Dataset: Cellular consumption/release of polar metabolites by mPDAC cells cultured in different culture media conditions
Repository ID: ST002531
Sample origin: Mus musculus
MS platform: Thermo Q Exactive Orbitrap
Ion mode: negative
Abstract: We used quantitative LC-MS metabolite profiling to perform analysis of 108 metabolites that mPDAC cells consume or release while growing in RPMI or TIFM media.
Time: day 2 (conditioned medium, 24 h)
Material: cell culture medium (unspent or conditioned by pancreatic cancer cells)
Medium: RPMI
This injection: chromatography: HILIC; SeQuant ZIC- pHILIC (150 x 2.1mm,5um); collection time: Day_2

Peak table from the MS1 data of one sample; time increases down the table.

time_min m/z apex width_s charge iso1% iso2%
7.22 407.170 3.4e4 7 - - -
7.22 168.752 3.2e4 13 - - -
7.22 119.312 3.1e4 30 - - -
7.22 165.602 3.0e4 24 - - -
7.22 149.316 2.8e4 26 - - -
7.22 188.419 2.7e4 21 - - -
7.22 74.531 2.7e4 20 - - -
7.22 201.637 2.7e4 26 - - -
7.22 320.557 2.6e4 12 - - -
7.22 329.088 2.5e4 19 - - -
7.22 93.007 2.4e4 25 - - -
7.24 128.047 1.6e5 12 - - -
7.24 84.991 1.2e5 12 - - -
7.24 79.031 7.2e4 13 - - -
7.24 141.987 5.3e4 27 - - -
7.24 263.100 4.4e4 21 - - -
7.24 423.932 4.4e4 27 - - -
7.24 92.470 3.4e4 23 - - -
7.24 192.244 3.4e4 10 - - -
7.24 411.498 3.2e4 12 - - -
7.24 384.525 3.1e4 26 - - -
7.24 270.891 2.9e4 38 - - -
7.24 667.853 2.7e4 6 - - -
7.24 88.794 2.3e4 15 - - -
7.24 566.580 2.0e4 10 - - -
7.26 88.005 1.7e5 25 - - -
7.26 116.072 8.3e4 13 - - -
7.26 638.127 7.9e4 15 - - -
7.26 159.592 5.3e4 18 - - -
7.26 865.163 4.8e4 20 - - -
7.26 209.961 4.1e4 14 - - -
7.26 137.025 3.8e4 11 - - -
7.26 301.902 3.4e4 24 - - -
7.26 136.087 3.4e4 12 - - -
7.26 237.872 3.0e4 27 - - -
7.26 197.527 2.9e4 23 - - -
7.26 128.692 2.9e4 31 - - -
7.26 81.553 2.7e4 27 - - -
7.26 121.235 2.5e4 8 - - -
7.26 227.529 2.4e4 12 - - -
7.26 360.120 2.4e4 14 - - -
7.26 72.690 2.2e4 21 - - -
7.26 108.137 2.2e4 30 - - -
7.26 71.795 2.2e4 25 - - -
7.26 82.636 2.2e4 26 - - -
7.26 102.876 2.0e4 23 - - -
7.28 128.056 8.5e4 6 - - -
7.28 127.998 8.3e4 13 - - -
7.28 133.068 4.9e4 14 - - -
7.28 196.912 4.3e4 18 - - -
7.28 244.961 4.1e4 13 - - -
7.28 159.476 4.0e4 8 - - -
7.28 350.364 3.8e4 25 - - -
7.28 287.176 3.6e4 19 - - -
7.28 312.353 2.6e4 27 - - -
7.28 79.106 2.4e4 24 - - -
7.28 75.796 2.2e4 7 - - -
7.30 128.024 2.3e5 12 - - -
7.30 128.051 2.1e5 7 - - -
7.30 128.028 9.9e4 7 - - -
7.30 201.115 8.7e4 20 - - -
7.30 212.019 5.7e4 35 - - -
7.30 309.016 4.2e4 23 - - -
7.30 423.941 3.9e4 21 - - -
7.30 108.007 2.7e4 12 - - -
7.30 116.026 2.6e4 5 - - -
7.30 85.005 2.0e4 7 - - -
7.30 259.084 2.0e4 5 - - -
7.32 196.024 1.2e5 16 - - -
7.32 308.019 6.7e4 39 - - -
7.32 361.970 4.4e4 32 - - -
7.32 155.035 2.5e4 6 - - -
7.32 231.125 2.3e4 12 - - -
7.32 89.206 2.0e4 7 - - -
7.34 224.025 1.4e5 39 - - -
7.34 91.007 6.7e4 13 - - -
7.34 163.083 3.7e4 16 - - -
7.34 335.034 3.4e4 8 - - -
7.34 159.588 2.4e4 19 - - -
7.36 297.000 1.0e5 36 - - -
7.36 142.984 3.6e4 11 - - -
7.36 457.958 2.4e4 13 - - -
7.38 187.074 5.3e4 11 - - -
7.38 201.041 2.9e4 8 - - -
7.38 306.016 2.6e4 17 - - -
7.40 84.991 1.6e5 14 - - -
7.40 194.097 4.7e4 11 - - -
7.40 152.979 3.2e4 7 - - -
7.40 118.967 2.2e4 14 - - -
7.42 112.986 1.0e5 12 - - -
7.42 196.905 8.9e4 74 - - -
7.42 256.088 6.1e4 26 - - -
7.42 381.977 2.7e4 16 - - -
7.42 220.962 2.4e4 13 - - -
7.42 138.020 2.2e4 12 - - -
7.42 116.036 2.1e4 23 - - -
7.44 320.013 7.7e4 10 - - -
7.44 151.064 5.5e4 10 - - -
7.44 228.971 5.3e4 39 - - -
7.44 323.015 4.7e4 7 - - -
